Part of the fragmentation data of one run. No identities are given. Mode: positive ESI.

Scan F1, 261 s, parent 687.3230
135.067: 3
176.104: 4
193.038: 4
311.162: 2
346.153: 100
347.155: 16
348.155: 28
348.862: 3
349.159: 13
350.165: 3
364.165: 15
365.169: 5
366.160: 3
382.138: 2

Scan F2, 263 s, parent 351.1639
133.098: 8
148.060: 10
170.053: 7
185.143: 8
191.063: 8
192.143: 7
229.031: 7
258.999: 8
267.130: 9
273.107: 7
312.192: 7
336.160: 8
348.154: 25
349.156: 100

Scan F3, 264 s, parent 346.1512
310.179: 1
346.156: 100

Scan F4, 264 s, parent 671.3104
346.154: 100
347.159: 25
348.156: 39
349.158: 10
350.164: 5

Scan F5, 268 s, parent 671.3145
138.930: 4
170.074: 4
261.249: 4
328.221: 5
346.154: 100
347.159: 26
348.156: 34
349.160: 11
350.166: 14
364.163: 8
383.128: 4
492.914: 4
521.571: 4
568.145: 4

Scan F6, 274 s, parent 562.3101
137.110: 6
171.121: 5
221.139: 5
285.185: 6
288.919: 7
303.188: 9
317.212: 8
424.904: 5
478.310: 5
480.240: 55
481.239: 19
559.265: 5
560.290: 5
562.316: 100

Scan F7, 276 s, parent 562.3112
156.099: 5
159.124: 6
194.121: 5
239.183: 5
285.179: 8
317.207: 15
318.215: 5
322.148: 6
349.157: 5
384.250: 8
480.240: 44
481.233: 11
503.281: 5
562.316: 100

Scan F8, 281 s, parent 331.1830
116.993: 10
165.053: 100
166.054: 12
177.114: 11
204.112: 10
205.084: 47
213.126: 14
245.113: 14
247.156: 18
329.072: 18
329.143: 13
329.179: 10
329.226: 11
331.184: 44

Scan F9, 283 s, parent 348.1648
135.077: 5
136.089: 5
151.072: 5
155.078: 4
187.028: 8
190.951: 4
235.090: 5
239.935: 4
245.139: 6
267.163: 5
273.145: 4
299.238: 4
346.156: 81
348.169: 100

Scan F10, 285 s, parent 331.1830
145.029: 21
165.052: 88
167.053: 21
173.099: 22
188.076: 27
205.082: 61
216.114: 27
218.003: 22
245.111: 30
247.151: 27
313.175: 28
329.078: 29
329.147: 30
331.186: 100

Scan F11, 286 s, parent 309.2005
121.061: 9
149.093: 71
165.056: 6
166.097: 11
167.104: 7
195.099: 13
207.098: 6
235.132: 77
236.136: 21
264.201: 7
291.196: 11
292.198: 6
293.213: 9
309.204: 100

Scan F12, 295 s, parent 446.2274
193.135: 9
195.079: 12
229.074: 12
265.227: 9
271.254: 9
281.934: 9
289.076: 14
313.172: 16
343.179: 14
385.169: 13
385.222: 13
442.183: 12
444.151: 9
446.233: 100

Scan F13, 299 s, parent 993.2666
207.098: 35
309.203: 77
379.184: 14
397.186: 16
439.209: 14
499.241: 12
567.124: 24
581.155: 15
627.143: 70
628.150: 20
707.072: 81
708.068: 34
709.068: 100
710.067: 38

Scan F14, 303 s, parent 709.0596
171.082: 2
187.115: 2
221.129: 2
237.162: 2
379.185: 2
397.198: 2
439.207: 4
499.233: 2
567.125: 5
627.141: 13
627.217: 2
628.150: 4
707.068: 72
709.069: 100

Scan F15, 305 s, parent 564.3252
249.145: 20
270.943: 14
272.163: 17
317.205: 34
384.252: 34
385.255: 14
421.115: 19
436.217: 18
461.016: 21
480.242: 31
482.163: 16
485.270: 26
549.038: 17
562.321: 100

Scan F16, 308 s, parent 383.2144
81.999: 6
109.100: 6
123.120: 7
135.957: 7
159.112: 7
197.192: 6
242.203: 6
246.122: 6
281.100: 7
299.056: 7
309.209: 13
323.195: 6
342.223: 6
383.220: 100

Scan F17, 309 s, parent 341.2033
131.073: 54
146.080: 49
182.029: 56
193.158: 49
194.077: 46
209.110: 49
226.138: 46
233.074: 50
260.029: 48
277.184: 49
301.242: 46
323.202: 100
328.199: 49
339.192: 78

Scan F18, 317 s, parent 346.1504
97.095: 85
103.057: 80
106.071: 77
110.152: 82
121.101: 82
201.024: 88
268.237: 80
285.143: 78
304.032: 82
325.179: 80
326.133: 100
330.167: 87
331.158: 78
343.391: 97

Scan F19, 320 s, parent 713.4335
176.072: 8
205.122: 8
226.140: 9
317.180: 12
326.197: 9
355.162: 10
364.163: 9
375.141: 8
403.855: 8
413.264: 9
523.676: 9
548.982: 9
628.603: 9
713.440: 100

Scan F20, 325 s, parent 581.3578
155.088: 6
165.020: 5
209.098: 6
232.217: 6
234.126: 5
261.106: 7
279.081: 6
331.194: 6
349.134: 5
363.101: 5
383.841: 5
452.708: 5
578.344: 11
581.366: 100

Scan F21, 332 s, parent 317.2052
143.093: 3
175.053: 4
185.141: 3
189.126: 4
200.154: 3
223.170: 5
267.159: 3
291.160: 3
301.213: 4
303.099: 3
315.109: 8
315.193: 8
315.230: 12
317.210: 100

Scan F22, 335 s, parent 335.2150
135.078: 55
136.082: 15
165.054: 17
166.058: 12
189.127: 8
205.086: 12
206.128: 100
207.138: 9
221.114: 8
247.133: 8
258.280: 12
333.165: 9
333.207: 14
335.218: 33

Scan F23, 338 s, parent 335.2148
135.078: 27
136.079: 3
165.051: 4
206.128: 100
207.132: 10
223.125: 3
235.129: 4
247.133: 19
269.104: 2
277.214: 3
318.210: 3
333.164: 4
333.202: 5
335.220: 17

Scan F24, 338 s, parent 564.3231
122.058: 20
143.082: 9
158.961: 9
181.101: 11
219.103: 10
271.153: 9
285.196: 9
307.118: 9
316.186: 9
317.204: 12
400.247: 14
561.325: 9
561.391: 10
564.328: 100

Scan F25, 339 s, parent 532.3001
167.043: 9
243.124: 10
253.830: 10
279.105: 11
333.131: 10
349.216: 9
352.217: 14
384.071: 10
394.184: 9
430.203: 10
434.691: 10
451.219: 11
530.290: 19
532.304: 100

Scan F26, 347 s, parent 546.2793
283.165: 6
287.163: 6
301.172: 7
308.175: 6
409.227: 9
431.287: 5
450.170: 5
464.208: 100
465.210: 23
465.279: 5
466.204: 15
518.511: 6
543.146: 6
546.286: 94

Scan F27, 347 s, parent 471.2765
138.063: 8
196.050: 7
243.133: 7
312.161: 11
335.186: 7
357.156: 7
403.196: 7
405.161: 7
415.225: 8
432.213: 7
452.763: 7
469.062: 7
469.273: 7
471.281: 100

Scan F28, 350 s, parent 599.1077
126.030: 78
226.958: 87
255.157: 73
310.179: 100
311.212: 72
313.132: 72
398.900: 78
419.230: 73
446.408: 82
470.206: 72
486.133: 70
533.312: 91
597.306: 94
597.362: 96

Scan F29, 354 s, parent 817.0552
343.227: 17
421.201: 18
439.214: 15
440.205: 12
609.132: 43
669.149: 39
749.077: 49
750.074: 24
751.074: 100
752.074: 27
753.051: 13
753.089: 16
767.442: 12
815.468: 17

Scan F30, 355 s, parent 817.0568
279.177: 10
481.223: 14
482.208: 10
609.133: 40
610.171: 11
669.154: 28
749.076: 100
750.083: 35
751.074: 93
752.081: 39
753.072: 9
814.462: 9
815.066: 10
817.068: 44

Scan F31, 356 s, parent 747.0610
223.144: 14
237.162: 15
238.168: 12
241.159: 14
407.091: 13
439.211: 13
467.107: 10
481.219: 21
499.227: 19
541.242: 18
609.129: 84
610.135: 29
669.152: 100
670.154: 16

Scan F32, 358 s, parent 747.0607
223.148: 16
261.162: 14
279.176: 22
379.227: 14
439.207: 16
445.005: 14
487.031: 18
499.237: 22
541.232: 17
549.115: 19
586.396: 14
609.129: 98
610.128: 17
669.155: 100

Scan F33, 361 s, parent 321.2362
108.966: 21
179.151: 27
189.123: 31
193.082: 21
197.068: 20
201.166: 23
245.226: 21
259.114: 25
285.202: 23
297.114: 24
301.216: 33
303.234: 100
319.164: 30
319.223: 52

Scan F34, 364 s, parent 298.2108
95.090: 3
109.060: 3
130.854: 3
173.128: 3
176.947: 3
187.079: 3
214.135: 5
224.104: 3
255.216: 3
257.154: 3
260.115: 3
278.219: 8
296.190: 3
298.215: 100

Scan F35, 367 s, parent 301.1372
105.073: 65
128.067: 58
131.085: 86
183.115: 70
187.117: 62
197.126: 93
219.089: 57
255.208: 65
261.188: 65
267.212: 69
276.183: 61
283.201: 59
285.218: 100
299.229: 63

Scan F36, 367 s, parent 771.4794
158.974: 9
195.107: 9
197.130: 8
203.098: 9
270.982: 10
272.843: 9
295.073: 8
344.155: 9
428.177: 8
633.404: 8
634.867: 10
703.101: 9
711.426: 10
771.487: 100

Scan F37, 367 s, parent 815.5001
175.958: 11
222.151: 10
253.149: 11
343.225: 8
347.007: 8
410.039: 9
441.021: 9
479.250: 9
481.212: 12
541.284: 9
547.581: 14
749.079: 23
766.915: 9
815.512: 100

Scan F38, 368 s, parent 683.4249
239.177: 8
270.236: 9
274.130: 9
289.165: 9
342.878: 10
371.166: 9
429.211: 9
511.917: 8
529.862: 8
592.068: 9
592.194: 8
623.172: 10
638.096: 12
683.433: 100

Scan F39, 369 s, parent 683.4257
155.071: 66
227.123: 74
241.154: 73
243.118: 69
257.135: 64
262.138: 63
307.104: 73
328.231: 64
357.172: 83
360.255: 100
379.180: 66
424.097: 71
615.194: 67
679.466: 64

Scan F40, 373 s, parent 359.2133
103.983: 17
191.068: 79
192.077: 17
201.087: 17
216.110: 39
231.099: 23
232.105: 22
245.111: 46
257.111: 34
258.117: 16
259.123: 14
301.211: 18
341.205: 100
342.212: 21

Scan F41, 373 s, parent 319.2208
127.082: 6
137.066: 10
149.129: 6
159.119: 6
187.109: 6
205.168: 6
221.114: 11
255.132: 6
257.231: 6
261.150: 9
273.129: 6
303.238: 6
317.210: 14
319.224: 100

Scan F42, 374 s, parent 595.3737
147.118: 8
153.092: 7
157.102: 8
244.186: 9
283.172: 8
297.245: 8
299.117: 7
321.213: 7
337.232: 7
483.157: 7
509.270: 13
543.086: 8
547.100: 8
595.380: 100

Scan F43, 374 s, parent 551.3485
127.042: 8
141.967: 8
143.069: 10
155.063: 9
184.948: 9
205.048: 9
279.094: 9
280.929: 9
305.119: 10
337.139: 10
443.192: 9
469.278: 9
493.333: 8
551.353: 100

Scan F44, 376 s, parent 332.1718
113.095: 6
153.020: 6
156.810: 6
159.116: 6
173.134: 5
181.122: 5
183.136: 11
209.878: 6
242.841: 6
257.102: 6
262.750: 7
269.218: 6
281.189: 6
332.174: 100

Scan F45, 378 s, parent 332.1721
105.073: 1
144.107: 1
178.031: 1
230.105: 1
240.268: 1
271.142: 2
274.169: 1
279.234: 1
279.327: 1
309.052: 1
317.201: 1
318.941: 1
330.159: 1
332.175: 100

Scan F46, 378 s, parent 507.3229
99.046: 9
200.100: 27
205.154: 11
238.147: 9
312.832: 10
322.347: 9
353.079: 9
361.074: 9
369.234: 13
396.256: 10
444.202: 9
490.177: 9
502.253: 11
507.329: 100

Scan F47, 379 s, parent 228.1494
69.086: 4
101.015: 6
105.075: 5
126.139: 5
136.040: 4
149.007: 4
166.049: 5
166.958: 6
168.096: 4
177.100: 11
195.114: 11
204.120: 5
211.071: 6
228.151: 100

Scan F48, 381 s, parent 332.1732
331.226: 2
332.177: 100

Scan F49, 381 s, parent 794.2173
188.053: 9
332.175: 8
390.110: 9
447.065: 71
448.069: 20
449.066: 59
450.068: 16
451.064: 8
483.043: 100
484.046: 29
485.040: 92
486.044: 26
487.039: 28
489.035: 9

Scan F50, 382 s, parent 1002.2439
281.192: 10
332.172: 25
334.175: 12
409.100: 9
427.116: 23
551.128: 43
552.128: 13
569.144: 10
611.146: 56
691.075: 77
692.079: 20
693.074: 100
694.074: 31
695.083: 10

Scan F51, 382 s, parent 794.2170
175.115: 11
332.175: 11
334.164: 10
353.135: 10
447.067: 71
448.075: 26
449.063: 34
450.068: 32
483.046: 85
484.050: 33
485.044: 100
486.044: 27
487.038: 33
693.067: 11

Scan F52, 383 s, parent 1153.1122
447.068: 43
449.069: 31
483.043: 80
484.044: 21
485.039: 100
486.044: 19
487.038: 41
551.127: 30
611.142: 50
612.152: 20
691.073: 50
692.078: 19
693.076: 42
694.075: 19

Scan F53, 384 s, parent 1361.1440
367.084: 5
427.108: 13
469.116: 4
551.128: 13
552.122: 7
611.148: 57
612.150: 19
691.075: 85
692.077: 28
693.073: 100
694.073: 37
695.080: 5
1359.186: 5
1361.163: 6

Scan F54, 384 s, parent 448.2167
176.117: 10
202.045: 10
211.042: 12
258.193: 7
291.196: 8
335.185: 11
337.232: 23
341.252: 8
360.240: 8
419.177: 9
428.115: 8
445.298: 8
446.282: 9
448.223: 100

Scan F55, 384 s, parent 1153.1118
423.212: 21
447.067: 51
449.066: 34
483.046: 100
484.048: 19
485.041: 61
485.298: 49
486.049: 26
487.043: 33
551.123: 25
611.149: 24
612.143: 19
691.073: 39
693.069: 42

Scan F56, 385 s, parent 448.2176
134.100: 5
183.137: 5
188.085: 4
190.945: 4
207.096: 7
217.128: 5
284.802: 4
335.186: 6
337.235: 11
338.240: 6
369.235: 6
371.266: 4
411.309: 4
448.222: 100

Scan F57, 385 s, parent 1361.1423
427.108: 13
428.116: 5
469.118: 5
551.127: 18
552.127: 11
611.147: 56
612.155: 12
613.157: 6
691.072: 100
692.073: 21
693.073: 76
694.075: 22
695.084: 6
1361.161: 10

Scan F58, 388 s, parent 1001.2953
225.166: 7
331.225: 37
332.171: 12
332.231: 6
341.209: 7
427.111: 13
551.125: 22
552.133: 9
611.150: 30
612.145: 7
691.074: 84
692.074: 25
693.074: 100
694.074: 34

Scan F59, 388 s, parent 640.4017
327.220: 3
328.325: 3
330.076: 3
330.156: 3
331.223: 100
332.175: 50
332.226: 34
333.178: 9
333.230: 4
334.172: 16
334.233: 3
335.179: 3
341.199: 4
402.170: 3

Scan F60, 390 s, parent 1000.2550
217.120: 11
281.189: 11
331.225: 41
332.229: 13
409.101: 11
427.115: 14
483.238: 14
551.121: 35
611.150: 42
612.139: 12
691.074: 82
692.077: 23
693.073: 100
694.082: 22

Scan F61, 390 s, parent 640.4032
185.154: 5
187.035: 5
207.059: 5
227.126: 5
331.225: 100
332.175: 85
332.228: 16
333.180: 17
333.226: 6
334.169: 20
530.768: 5
531.236: 5
551.223: 6
633.818: 5

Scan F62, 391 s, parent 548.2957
155.815: 4
183.083: 5
202.121: 7
226.949: 5
235.119: 6
301.173: 6
331.176: 4
357.122: 4
398.228: 4
465.160: 4
479.260: 7
489.319: 4
546.292: 6
548.301: 100

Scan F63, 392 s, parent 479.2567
150.053: 3
202.123: 2
221.188: 3
240.059: 4
341.210: 14
342.202: 2
379.172: 5
399.254: 2
406.038: 2
447.064: 4
461.252: 10
462.261: 3
477.206: 3
479.261: 100

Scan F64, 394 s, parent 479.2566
56.083: 1
143.031: 1
221.191: 1
240.062: 2
318.216: 2
341.206: 10
342.213: 3
379.168: 3
380.172: 1
461.252: 11
462.251: 2
463.258: 2
477.218: 2
479.261: 100

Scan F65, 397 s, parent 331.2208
123.113: 2
150.027: 2
193.155: 2
198.143: 2
217.085: 2
218.132: 2
219.920: 2
229.092: 2
253.102: 3
269.223: 3
273.182: 2
280.143: 2
310.135: 2
331.225: 100

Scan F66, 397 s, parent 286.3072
119.086: 5
155.177: 6
156.094: 6
159.001: 6
173.095: 6
184.019: 5
213.030: 6
236.008: 6
241.198: 5
252.791: 6
253.095: 6
269.317: 5
284.241: 5
286.310: 100

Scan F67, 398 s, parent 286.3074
87.983: 6
90.107: 6
113.063: 6
147.017: 6
150.146: 6
192.143: 6
201.075: 6
220.929: 8
238.138: 7
241.126: 5
248.123: 6
268.211: 6
284.293: 11
286.310: 100

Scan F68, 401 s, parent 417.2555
110.022: 5
145.916: 5
201.078: 5
248.045: 5
276.930: 6
319.218: 5
331.219: 5
332.666: 6
350.890: 7
357.237: 9
358.233: 10
415.182: 5
415.313: 6
417.261: 100

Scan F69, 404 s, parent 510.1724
234.093: 11
235.137: 7
235.168: 9
273.145: 7
318.109: 21
398.232: 13
411.232: 8
430.210: 14
445.268: 7
475.328: 8
492.168: 10
507.322: 14
508.328: 7
510.179: 100

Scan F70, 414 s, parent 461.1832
143.968: 3
219.132: 3
264.929: 4
292.187: 4
343.166: 3
356.118: 100
357.120: 29
358.115: 20
371.197: 3
390.659: 3
428.220: 3
434.210: 3
458.232: 13
459.232: 10

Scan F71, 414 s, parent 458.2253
109.066: 9
121.066: 10
161.096: 10
252.864: 8
323.185: 9
326.172: 11
346.873: 15
356.117: 100
357.122: 28
373.166: 8
374.274: 9
401.232: 10
443.310: 9
458.225: 54

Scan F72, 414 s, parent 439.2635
123.080: 80
158.966: 36
166.072: 38
174.878: 39
181.069: 35
187.163: 36
190.127: 34
213.079: 41
221.190: 100
233.018: 39
241.742: 46
271.831: 35
355.218: 52
439.264: 39

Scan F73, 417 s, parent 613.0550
111.043: 10
331.016: 16
332.040: 10
375.762: 10
380.067: 100
382.065: 24
384.078: 12
404.107: 10
422.079: 11
533.087: 13
577.082: 43
578.082: 11
579.076: 17
613.061: 97

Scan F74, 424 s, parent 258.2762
116.041: 27
144.037: 27
177.008: 33
178.986: 27
216.231: 35
217.098: 40
223.955: 27
233.048: 30
243.145: 32
254.820: 30
255.818: 37
256.223: 27
256.265: 100
256.304: 35

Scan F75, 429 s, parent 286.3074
49.963: 2
166.830: 2
174.978: 2
214.914: 2
220.937: 2
229.095: 2
231.956: 2
246.121: 2
255.110: 2
261.085: 2
268.300: 4
284.300: 3
284.333: 12
286.311: 100

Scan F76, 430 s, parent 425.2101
78.054: 9
135.049: 7
147.046: 7
159.079: 7
220.939: 7
256.054: 7
269.954: 7
288.918: 23
298.257: 7
314.041: 7
370.162: 8
417.767: 7
423.416: 7
425.214: 100

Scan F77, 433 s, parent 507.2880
138.037: 1
157.049: 4
183.024: 2
254.075: 2
277.216: 2
341.207: 10
342.210: 5
407.154: 2
475.266: 16
476.269: 3
477.272: 2
505.273: 4
505.332: 2
507.295: 100

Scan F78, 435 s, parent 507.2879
157.045: 5
221.190: 3
226.949: 4
245.077: 3
254.079: 3
341.209: 10
342.208: 6
347.222: 3
371.166: 3
465.235: 3
475.268: 14
476.266: 6
504.438: 3
507.294: 100

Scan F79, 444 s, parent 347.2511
109.105: 6
143.017: 6
179.108: 5
219.211: 5
221.112: 11
251.201: 6
256.159: 5
268.168: 5
285.173: 5
303.896: 6
318.183: 6
337.375: 5
345.243: 17
347.253: 100

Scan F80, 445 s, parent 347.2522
175.108: 7
187.105: 14
191.132: 7
196.995: 8
209.124: 7
231.093: 8
235.136: 7
247.124: 7
261.151: 11
295.240: 7
322.776: 9
345.176: 8
345.234: 11
347.255: 100

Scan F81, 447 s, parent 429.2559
129.089: 5
158.965: 9
160.132: 5
169.128: 6
219.082: 5
226.953: 12
249.033: 5
282.897: 8
301.138: 7
311.292: 5
317.134: 7
366.693: 7
426.430: 5
429.262: 100

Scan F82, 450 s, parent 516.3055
177.108: 54
221.194: 54
284.154: 50
303.141: 55
337.230: 46
341.038: 66
346.032: 47
370.104: 48
432.214: 100
462.238: 49
482.834: 60
483.324: 64
496.109: 50
500.685: 55

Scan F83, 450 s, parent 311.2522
121.103: 10
151.114: 10
192.154: 10
257.202: 9
263.312: 10
266.197: 13
266.304: 11
275.205: 10
285.172: 26
300.327: 9
309.129: 11
309.161: 14
309.224: 9
311.254: 100

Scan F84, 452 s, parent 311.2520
152.101: 9
170.118: 8
229.216: 11
266.203: 19
267.164: 24
268.171: 10
273.177: 13
275.212: 13
275.698: 15
285.172: 15
303.182: 28
309.134: 12
309.200: 9
311.256: 100

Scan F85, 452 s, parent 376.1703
68.030: 11
159.066: 10
191.851: 10
207.989: 50
208.990: 15
209.984: 17
259.124: 10
310.149: 10
310.214: 10
335.146: 10
357.209: 9
373.235: 9
374.301: 100
376.174: 51

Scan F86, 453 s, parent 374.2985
93.089: 10
109.099: 10
199.113: 10
207.989: 54
208.996: 8
221.042: 9
230.216: 8
267.161: 10
273.179: 17
332.161: 9
335.147: 22
335.233: 12
363.233: 10
374.301: 100

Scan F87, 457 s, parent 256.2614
100.891: 2
102.090: 5
106.079: 2
116.108: 4
130.127: 2
135.118: 2
172.167: 2
187.000: 2
187.030: 2
188.981: 3
195.051: 2
239.094: 2
241.966: 2
256.265: 100

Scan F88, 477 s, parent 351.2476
105.073: 8
109.026: 8
162.973: 8
181.068: 14
194.101: 9
198.939: 8
221.115: 100
222.118: 16
235.207: 8
249.150: 15
261.223: 11
321.180: 8
349.188: 14
349.264: 21

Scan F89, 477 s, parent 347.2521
97.032: 7
151.111: 10
181.068: 18
182.071: 8
229.122: 8
234.235: 8
237.116: 8
278.904: 8
299.187: 13
321.255: 8
333.254: 8
345.244: 27
345.347: 9
347.255: 100

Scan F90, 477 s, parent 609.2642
172.841: 10
232.171: 10
249.221: 10
476.219: 15
477.215: 14
486.255: 11
497.914: 13
503.186: 11
531.225: 12
533.242: 14
550.258: 21
551.246: 12
560.241: 14
609.270: 100

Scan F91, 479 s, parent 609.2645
269.951: 7
477.223: 16
503.247: 7
513.223: 6
521.262: 6
531.234: 14
541.208: 5
549.239: 11
550.259: 10
559.227: 12
563.258: 5
591.259: 5
592.265: 9
609.271: 100

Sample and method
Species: Cyanobacteria
Mass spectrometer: maXis
Preparation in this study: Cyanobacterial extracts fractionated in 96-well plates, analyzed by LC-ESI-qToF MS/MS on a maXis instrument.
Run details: method: LC-ESI-qToF MS/MS, maXis
Data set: Cyanobacteria
